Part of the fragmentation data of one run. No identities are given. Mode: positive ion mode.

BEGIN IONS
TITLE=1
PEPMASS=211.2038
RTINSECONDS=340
211.2030 100
98.0865 11
86.1171 10
183.1992 8
154.1171 7
138.1654 6
153.1112 4
166.1678 3
155.1221 2
161.1240 2
99.1149 2
164.1550 2
129.0845 1
193.1751 1
194.1728 1
114.1228 1
140.1739 1
131.0337 1
167.1111 1
82.0935 1
183.8013 1
195.1747 1
END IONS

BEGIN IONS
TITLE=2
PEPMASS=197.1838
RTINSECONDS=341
197.1836 100
169.1817 11
98.0869 6
154.1178 3
124.1465 3
100.1054 2
99.0921 2
122.0935 2
141.1766 2
139.0583 1
152.1497 1
162.9750 1
170.1809 1
153.1850 1
180.1063 1
84.9839 1
171.1850 1
141.0845 1
END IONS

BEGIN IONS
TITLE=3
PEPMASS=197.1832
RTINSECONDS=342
197.1828 100
169.1809 12
154.1161 5
98.0854 4
124.1463 4
180.1525 2
141.1689 1
176.1222 1
125.1515 1
162.1013 1
167.1604 1
173.0954 1
158.0739 1
179.1586 1
97.0577 1
153.1099 1
98.0187 1
100.0996 1
116.0304 1
125.9930 1
147.9992 1
195.1685 1
END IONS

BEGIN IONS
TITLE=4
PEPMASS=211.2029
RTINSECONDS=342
211.2029 100
86.1187 17
183.1965 7
98.0870 6
138.1669 5
154.1141 2
155.1233 2
152.1102 1
165.1448 1
87.1222 1
175.1612 1
189.1368 1
200.9764 1
195.1674 1
168.1913 1
113.9179 1
155.1938 1
109.1277 1
149.0535 1
185.2161 1
97.0947 1
184.2062 1
END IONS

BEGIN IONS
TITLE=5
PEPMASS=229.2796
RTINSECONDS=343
181.1487 100
211.1669 32
125.1046 23
83.1066 23
202.1754 15
200.2456 14
117.9910 12
187.0129 12
115.1055 12
97.1260 11
113.0551 11
103.1028 10
142.0246 10
86.1179 10
117.1144 10
135.1610 10
154.1441 10
160.1091 10
95.1129 9
182.1422 9
197.1868 9
84.1031 9
END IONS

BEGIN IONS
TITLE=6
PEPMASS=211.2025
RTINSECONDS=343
211.2027 100
86.1184 11
98.0867 6
154.1139 6
183.1993 5
138.1651 3
95.1129 2
155.1229 2
182.1753 2
185.2157 2
83.1084 1
80.0732 1
155.1873 1
167.2003 1
169.1403 1
185.1207 1
139.1713 1
114.1217 1
157.1078 1
126.1533 1
209.1821 1
126.1094 1
END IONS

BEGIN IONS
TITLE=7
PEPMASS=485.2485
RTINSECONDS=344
485.2475 100
301.1436 6
225.1235 5
299.1653 5
227.1069 4
209.0707 3
175.1467 2
223.1746 2
285.1104 2
283.1346 2
181.0814 2
369.3020 2
240.1165 2
308.2858 2
152.1001 2
193.9521 2
299.1262 2
443.4030 2
301.1697 2
426.3854 2
302.1337 2
252.0513 2
END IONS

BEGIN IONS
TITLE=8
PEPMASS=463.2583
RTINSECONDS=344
225.1071 100
223.1249 63
299.1436 54
297.1649 31
209.0686 21
224.1250 21
355.1722 19
300.1457 18
167.1017 14
227.0870 14
301.1490 11
226.1118 11
207.0936 10
371.2001 10
281.1241 9
267.0717 8
283.1010 8
359.1345 7
287.0809 7
151.0705 7
207.0728 6
302.1534 6
END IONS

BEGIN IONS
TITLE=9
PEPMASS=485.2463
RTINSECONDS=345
485.2473 100
207.1005 6
227.1094 6
479.0417 5
225.1261 5
461.8552 5
149.0847 4
175.0976 4
156.1343 4
283.1068 4
174.1725 3
220.1423 3
144.1177 3
215.2007 3
230.1848 3
245.1888 3
265.1097 3
464.4085 3
269.2282 3
277.2108 3
302.1451 3
319.1077 3
END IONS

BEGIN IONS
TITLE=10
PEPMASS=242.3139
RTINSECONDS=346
226.2419 100
220.2577 84
98.0877 78
86.1209 73
200.2498 65
125.0991 62
120.1172 59
130.1054 59
151.1625 59
154.1157 59
168.9636 59
185.1803 57
225.1984 54
195.2180 51
227.8941 51
140.1816 49
225.2203 49
215.0805 43
156.9366 41
END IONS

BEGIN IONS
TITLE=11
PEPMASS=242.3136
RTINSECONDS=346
225.1855 100
120.1143 85
198.1868 62
228.1820 62
217.1579 56
200.2569 54
215.1055 52
156.9350 48
173.0062 48
134.1402 46
128.0686 44
213.2257 44
129.1365 42
217.1954 33
153.1222 23
END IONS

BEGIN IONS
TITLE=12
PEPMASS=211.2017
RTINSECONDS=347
211.2014 100
86.1183 17
98.0863 7
138.1635 5
185.2230 4
155.1968 3
154.1176 2
85.0640 2
156.1989 2
155.1185 2
189.1281 2
114.1120 2
153.1100 2
97.0918 1
80.9705 1
87.1186 1
110.1001 1
183.2021 1
189.0680 1
178.1053 1
194.1593 1
125.1149 1
END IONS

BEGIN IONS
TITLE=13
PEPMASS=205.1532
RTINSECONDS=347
188.1217 100
146.0979 19
144.1218 11
189.1249 11
159.1345 8
205.1516 8
118.0967 8
142.1048 4
132.1152 4
END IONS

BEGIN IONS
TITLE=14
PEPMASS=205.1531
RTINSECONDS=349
188.1216 100
146.0984 26
189.1227 15
159.1341 8
144.1201 6
205.1553 6
170.1040 5
117.0871 5
132.1204 4
143.1102 4
115.0858 4
130.0969 3
END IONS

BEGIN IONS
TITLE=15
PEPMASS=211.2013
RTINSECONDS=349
211.2013 100
86.1176 14
114.1188 5
154.1142 5
183.1958 5
138.1648 4
98.0847 3
155.1981 2
111.1498 2
126.1641 2
127.1253 1
195.1796 1
193.1842 1
195.1320 1
99.0873 1
87.9919 1
128.1301 1
165.1948 1
142.1146 1
155.1014 1
END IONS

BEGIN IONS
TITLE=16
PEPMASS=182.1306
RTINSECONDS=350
182.1294 100
155.1656 28
138.1076 16
140.1097 14
164.1111 13
159.0127 11
123.1103 9
140.9940 9
164.0638 9
114.0860 8
153.1761 8
152.0510 7
165.1537 6
139.1246 6
162.9601 4
END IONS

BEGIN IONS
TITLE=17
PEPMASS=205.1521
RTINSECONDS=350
188.1199 100
146.0987 18
159.1365 11
144.1188 10
189.1276 9
117.0883 7
142.0995 7
158.1532 6
189.0826 5
130.1051 5
178.1748 5
170.1054 4
161.1203 4
109.1034 4
148.1156 4
171.1021 4
118.0712 3
132.1115 3
164.1459 3
END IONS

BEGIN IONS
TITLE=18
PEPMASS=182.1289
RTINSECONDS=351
182.1293 100
155.1597 25
164.1158 19
169.1028 11
123.1100 9
153.1776 9
133.1119 8
147.0932 8
147.1326 7
101.9760 6
135.1253 5
170.0351 5
107.1149 5
163.1319 5
178.0025 4
138.1077 4
160.0861 4
166.1462 4
110.1150 3
140.9881 3
END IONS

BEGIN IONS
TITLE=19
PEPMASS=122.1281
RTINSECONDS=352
105.0978 100
93.0924 10
79.0753 9
122.1275 8
END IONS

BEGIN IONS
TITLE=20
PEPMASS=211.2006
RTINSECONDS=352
211.2016 100
98.0857 10
86.1178 10
138.1654 6
154.1162 5
114.1206 3
87.1193 2
183.1896 2
151.1105 2
185.2170 2
98.1304 1
138.0900 1
152.1725 1
126.0887 1
99.0882 1
122.1125 1
113.1006 1
167.0687 1
168.1139 1
167.1964 1
113.1371 1
137.1060 1
END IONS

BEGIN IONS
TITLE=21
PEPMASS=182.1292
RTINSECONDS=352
182.1277 100
129.1276 14
125.1379 12
155.1566 12
135.1373 12
140.1068 12
138.0993 10
123.1245 10
138.1294 9
89.0239 8
165.0241 7
141.1118 6
153.1808 6
118.9742 5
END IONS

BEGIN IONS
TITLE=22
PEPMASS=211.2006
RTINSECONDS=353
211.2004 100
86.1191 19
183.1961 8
98.0854 8
154.1146 4
138.1629 3
114.1208 3
167.0406 2
193.8222 1
194.1716 1
87.1215 1
84.0660 1
129.1293 1
99.0882 1
110.1111 1
127.1211 1
185.2156 1
125.0997 1
166.1696 1
184.1968 1
196.1401 1
155.1971 1
END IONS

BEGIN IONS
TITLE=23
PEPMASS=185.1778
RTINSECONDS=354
185.1766 100
140.1441 34
114.9856 19
112.1413 18
86.1160 17
130.0791 16
157.1753 16
161.1090 14
155.1097 13
83.1146 12
163.9895 12
142.0108 11
158.1868 11
150.0532 10
117.0031 9
118.9994 9
132.9995 8
101.0821 6
162.0132 6
172.0229 4
END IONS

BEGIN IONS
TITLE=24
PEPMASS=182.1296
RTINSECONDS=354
182.1304 100
155.1584 45
164.1160 28
140.1057 15
163.1108 15
117.9903 15
86.1211 15
96.9977 14
112.9710 14
121.1160 13
120.0733 12
169.0997 12
112.0894 11
112.1172 10
164.1465 10
123.1109 10
139.9409 10
153.1833 10
178.8343 8
156.1078 7
148.1119 6
END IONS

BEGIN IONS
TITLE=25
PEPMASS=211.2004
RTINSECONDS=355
211.2003 100
86.1180 11
183.1991 9
98.0847 7
154.1165 5
138.1643 4
134.0923 2
155.1974 2
114.1204 2
114.0705 2
97.0948 2
167.1259 2
110.0859 1
124.1086 1
127.1253 1
139.1645 1
183.1668 1
86.0785 1
127.1113 1
171.1526 1
137.1385 1
184.2044 1
END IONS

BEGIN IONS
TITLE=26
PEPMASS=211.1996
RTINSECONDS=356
211.1995 100
86.1180 17
154.1143 9
183.1985 6
98.0829 5
114.1199 4
155.1966 2
194.1625 2
138.1678 2
156.1218 2
155.1223 1
155.1388 1
132.1024 1
164.1478 1
153.1011 1
156.2014 1
140.1764 1
166.1548 1
185.2118 1
167.1931 1
130.0634 1
127.1166 1
END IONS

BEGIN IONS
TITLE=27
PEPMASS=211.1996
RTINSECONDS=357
211.2000 100
86.1187 15
98.0842 7
154.1151 5
183.1953 3
193.1140 2
114.1183 2
153.0961 2
113.1013 2
175.9277 2
126.1151 2
185.1290 2
86.0810 2
129.1352 2
185.2102 1
115.1219 1
122.1274 1
195.1754 1
168.1181 1
194.1663 1
106.1070 1
112.0558 1
END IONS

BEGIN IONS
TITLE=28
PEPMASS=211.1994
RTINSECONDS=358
211.1997 100
86.1180 12
98.0844 4
138.1618 4
183.1982 4
114.1192 3
194.1639 3
81.0532 1
110.1230 1
154.1115 1
195.1880 1
87.1243 1
141.0926 1
138.1099 1
139.1617 1
111.1090 1
165.1376 1
138.1826 1
167.1662 1
111.1442 1
184.2053 1
155.2003 1
END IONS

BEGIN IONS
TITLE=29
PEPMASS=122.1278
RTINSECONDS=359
105.0950 100
122.1286 27
98.0367 12
80.9497 7
103.0860 7
79.0700 6
END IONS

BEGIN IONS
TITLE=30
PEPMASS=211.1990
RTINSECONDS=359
211.1984 100
86.1185 20
154.1133 14
183.1985 14
98.0840 5
155.1202 3
166.1722 3
169.1242 3
84.9833 3
138.1625 2
207.7626 2
110.0955 2
124.1559 2
165.1273 2
114.1160 2
137.1025 2
155.1844 2
175.0741 2
201.0524 2
86.0984 2
154.0771 2
127.1227 2
END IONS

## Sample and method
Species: Citrobacter freundii
MS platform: maXis 4G
Study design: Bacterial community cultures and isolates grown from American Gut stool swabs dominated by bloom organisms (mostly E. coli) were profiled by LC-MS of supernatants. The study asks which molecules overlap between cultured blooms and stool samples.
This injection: extract: solid-phase extraction, methanol eluate; material: culture supernatant; medium: tryptic soy broth
Data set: AMG Bloom Attack
Keywords: bacteria, cultures, bloom
